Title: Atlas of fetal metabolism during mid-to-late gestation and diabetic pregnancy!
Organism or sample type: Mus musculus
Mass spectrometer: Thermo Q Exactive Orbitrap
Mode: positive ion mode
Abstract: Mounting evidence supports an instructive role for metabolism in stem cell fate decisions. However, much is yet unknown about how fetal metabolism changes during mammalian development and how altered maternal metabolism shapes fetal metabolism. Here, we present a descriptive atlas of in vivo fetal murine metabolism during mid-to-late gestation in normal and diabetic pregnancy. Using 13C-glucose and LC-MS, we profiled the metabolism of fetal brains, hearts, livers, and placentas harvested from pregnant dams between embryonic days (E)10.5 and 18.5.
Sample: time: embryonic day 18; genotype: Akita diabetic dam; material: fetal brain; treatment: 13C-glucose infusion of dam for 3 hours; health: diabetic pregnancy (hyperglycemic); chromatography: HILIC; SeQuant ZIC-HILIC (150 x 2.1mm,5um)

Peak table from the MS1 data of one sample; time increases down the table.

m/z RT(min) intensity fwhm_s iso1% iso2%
302.1589 4.18 4.9e4 19 - -
137.0256 4.18 4.9e4 38 - -
258.0806 4.18 4.1e4 22 - -
352.1230 4.18 3.1e4 35 - -
255.1339 4.18 2.3e4 19 - -
289.0401 4.18 2.2e4 19 - -
252.1437 4.18 2.2e4 114 - -
180.0325 4.18 2.0e4 19 - -
479.0509 4.18 1.9e4 22 - -
174.1275 4.18 1.3e4 51 - -
166.1110 4.24 1.8e5 25 - -
227.1386 4.24 5.4e4 44 - -
252.1245 4.24 5.1e4 22 - -
208.0985 4.24 4.4e4 19 - -
188.0917 4.24 3.0e4 120 - -
247.0920 4.24 3.0e4 16 - -
101.0601 4.24 2.7e4 22 - -
159.0625 4.24 2.4e4 31 - -
301.1388 4.24 2.2e4 31 - -
250.1043 4.29 9.0e4 19 - -
119.0704 4.29 8.5e4 22 - -
212.1772 4.29 7.5e4 16 - -
330.0591 4.29 5.5e4 32 - -
254.1398 4.29 4.4e4 16 - -
212.1197 4.29 3.2e4 41 - -
210.1133 4.29 1.8e4 19 - -
301.1702 4.29 1.5e4 25 - -
137.0512 4.34 1.4e5 25 - -
307.1507 4.34 1.4e5 35 - -
154.0722 4.34 8.8e4 22 - -
137.0501 4.34 8.5e4 22 - -
362.1200 4.34 5.4e4 22 - -
137.0527 4.34 4.7e4 25 - -
297.1803 4.34 3.9e4 22 - -
299.1264 4.34 3.9e4 22 - -
129.1024 4.34 3.8e4 16 - -
271.1395 4.34 3.7e4 28 - -
378.1375 4.34 3.1e4 28 - -
135.0666 4.34 1.7e4 28 - -
273.0837 4.39 2.2e5 28 10 -
268.1747 4.39 8.4e4 19 - -
158.0811 4.39 6.7e4 111 - -
350.1437 4.39 3.5e4 28 - -
221.0917 4.39 3.4e4 29 - -
438.1960 4.39 3.2e4 12 - -
119.0354 4.39 2.8e4 38 - -
164.0373 4.39 2.7e4 28 - -
110.0351 4.39 2.3e4 32 - -
168.0871 4.39 2.3e4 35 - -
132.0738 4.39 2.3e4 19 - -
293.1699 4.39 2.2e4 12 - -
89.1078 4.39 2.0e4 56 - -
325.1431 4.39 1.7e4 44 - -
241.1060 4.39 1.6e4 22 - -
279.1009 4.39 1.6e4 28 - -
421.1991 4.39 1.4e4 35 - -
132.1116 4.44 1.5e5 13 - -
137.0025 4.44 1.3e5 22 - -
132.0946 4.44 1.3e5 29 - -
132.0907 4.44 1.2e5 16 - -
148.0965 4.44 1.0e5 35 - -
200.1757 4.44 9.1e4 19 - -
132.0925 4.44 8.9e4 38 - -
269.1368 4.44 8.4e4 32 - -
233.1128 4.44 5.4e4 32 - -
275.1594 4.44 5.1e4 22 - -
173.1283 4.44 4.1e4 32 - -
137.0895 4.44 3.9e4 56 - -
231.1076 4.44 2.6e4 25 - -
253.1289 4.44 2.4e4 38 - -
86.0758 4.44 2.0e4 25 - -
133.0992 4.49 2.0e5 44 - -
192.0653 4.49 1.8e5 28 10 -
231.0736 4.49 1.6e5 31 - -
197.0779 4.49 1.2e5 22 - -
137.0878 4.49 1.1e5 16 - -
268.2561 4.49 3.7e4 32 - -
268.1548 4.49 3.6e4 25 - -
232.1288 4.49 2.9e4 38 - -
413.3727 4.49 2.7e4 28 - -
268.1852 4.49 2.7e4 25 - -
200.1279 4.49 2.5e4 32 - -
243.1700 4.49 2.3e4 22 - -
86.0882 4.49 2.1e4 35 - -
337.1959 4.49 1.2e4 19 - -
76.0763 4.55 2.0e5 31 - -
267.1334 4.55 1.4e5 32 - -
132.1085 4.55 1.3e5 47 - -
204.2023 4.55 1.2e5 35 15 -
136.0756 4.55 5.8e4 35 - -
311.0394 4.55 5.6e4 22 - -
420.1792 4.55 5.1e4 25 - -
371.2363 4.55 4.3e4 47 - -
601.3328 4.55 3.5e4 35 52 -
174.0548 4.55 2.6e4 22 - -
144.1202 4.55 2.4e4 32 - -
200.0541 4.55 2.1e4 32 - -
204.0904 4.60 1.9e5 31 14 -
204.1328 4.60 1.8e5 35 - -
377.1172 4.60 9.2e4 22 27 -
